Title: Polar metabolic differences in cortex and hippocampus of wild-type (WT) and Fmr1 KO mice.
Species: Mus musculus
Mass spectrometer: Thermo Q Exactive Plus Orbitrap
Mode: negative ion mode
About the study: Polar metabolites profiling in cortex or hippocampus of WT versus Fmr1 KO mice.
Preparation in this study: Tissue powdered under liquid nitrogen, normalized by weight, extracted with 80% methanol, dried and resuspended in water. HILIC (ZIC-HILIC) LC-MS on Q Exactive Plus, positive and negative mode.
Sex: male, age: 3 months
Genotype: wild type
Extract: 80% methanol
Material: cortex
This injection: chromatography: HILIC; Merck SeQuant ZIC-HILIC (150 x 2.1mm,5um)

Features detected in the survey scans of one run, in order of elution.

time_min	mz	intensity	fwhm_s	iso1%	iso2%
9.54	157.051	1.3e5	4	-	-
9.54	130.040	1.2e5	4	-	-
9.54	83.024	1.1e5	4	-	-
9.54	228.027	9.5e4	17	-	-
9.54	161.993	7.7e4	16	-	-
9.54	407.028	3.8e4	7	-	-
9.54	421.039	8.9e4	8	-	-
9.56	133.013	3.9e5	4	-	-
9.56	209.030	2.1e5	22	-	-
9.56	421.006	1.8e5	11	19	-
9.56	173.015	1.8e5	19	-	-
9.56	217.989	1.2e5	19	-	-
9.56	377.922	1.1e5	16	-	-
9.56	429.020	1.0e5	6	-	-
9.56	231.027	8.2e4	14	-	-
9.56	257.114	6.9e4	19	-	-
9.56	269.091	6.4e4	12	-	-
9.56	439.050	5.5e4	9	-	-
9.56	364.945	5.0e4	9	-	-
9.56	107.049	4.8e4	13	-	-
9.56	83.012	4.8e4	23	-	-
9.56	437.034	4.7e4	7	-	-
9.56	370.031	4.4e4	16	-	-
9.56	122.032	4.1e4	6	-	-
9.57	459.031	1.4e5	12	12	-
9.57	577.059	1.0e5	10	17	-
9.57	618.004	4.9e4	11	-	-
9.59	141.008	7.8e4	17	-	-
9.59	78.950	5.7e4	11	-	-
9.59	813.959	5.3e4	9	-	-
9.59	476.985	4.5e4	13	-	-
9.59	259.012	4.6e4	28	-	-
9.61	259.971	1.9e5	16	-	-
9.61	349.044	1.2e5	17	-	-
9.61	138.979	1.1e5	23	-	-
9.61	715.982	7.0e4	9	-	-
9.61	388.065	5.0e4	9	-	-
9.61	201.051	4.7e4	9	-	-
9.61	282.034	4.7e4	7	-	-
9.61	463.114	4.4e4	17	-	-
9.61	686.123	4.1e4	19	-	-
9.61	382.135	3.9e4	22	-	-
9.61	126.055	3.8e4	7	-	-
9.64	145.013	2.0e5	20	-	-
9.64	297.956	1.3e5	13	-	-
9.64	298.024	7.3e4	18	12	-
9.64	463.064	6.4e4	13	-	-
9.64	82.040	6.2e4	7	-	-
9.64	288.997	6.0e4	16	-	-
9.64	279.945	5.9e4	13	-	-
9.64	92.024	5.6e4	6	-	-
9.64	307.007	5.6e4	16	-	-
9.64	234.913	5.2e4	19	-	-
9.64	479.870	4.2e4	16	-	-
9.64	140.064	3.9e4	14	-	-
9.64	325.078	3.7e4	19	-	-
9.64	574.962	9.2e4	13	-	-
9.66	194.936	1.2e5	6	-	-
9.66	175.946	5.3e4	13	-	-
9.66	396.115	5.0e4	16	-	-
9.66	219.062	4.9e4	10	-	-
9.66	140.019	4.6e4	10	-	-
9.66	357.935	4.1e4	7	-	-
9.66	672.939	1.1e5	12	-	-
9.66	500.931	9.4e4	13	-	-
9.66	276.084	6.0e4	14	-	-
9.66	489.042	4.2e4	16	-	-
9.68	457.888	3.0e5	14	9	-
9.68	335.966	1.7e5	13	-	-
9.68	96.959	1.7e5	10	-	-
9.68	96.974	1.3e5	6	-	-
9.68	357.948	9.9e4	14	-	-
9.68	105.045	7.2e4	7	-	-
9.68	424.966	5.5e4	11	-	-
9.68	542.994	4.0e4	11	-	-
9.68	255.913	3.8e4	7	-	-
9.71	96.999	1.9e5	17	-	-
9.71	433.943	1.4e5	11	-	-
9.71	531.920	1.3e5	11	-	-
9.71	231.016	1.0e5	13	-	-
9.71	135.944	8.8e4	29	-	-
9.71	555.865	8.5e4	14	-	-
9.71	156.066	4.7e4	30	-	-
9.71	173.117	4.6e4	6	-	-
9.71	406.048	4.5e4	22	-	-
9.71	367.065	4.5e4	17	-	-
9.71	220.178	3.9e4	9	-	-
9.71	245.114	3.8e4	17	-	-
9.71	261.934	3.7e4	14	-	-
9.71	444.033	4.5e4	23	-	-
9.71	394.846	4.1e4	13	-	-
9.73	176.927	2.1e5	10	-	-
9.73	319.036	6.7e4	20	-	-
9.73	359.911	6.5e4	14	-	-
9.73	314.880	5.7e4	17	-	-
9.73	296.882	4.0e4	10	-	-
9.74	480.982	4.8e4	15	-	-
9.75	448.911	1.5e5	11	10	-
9.75	513.823	1.1e5	14	-	-
9.75	261.038	9.5e4	23	-	-
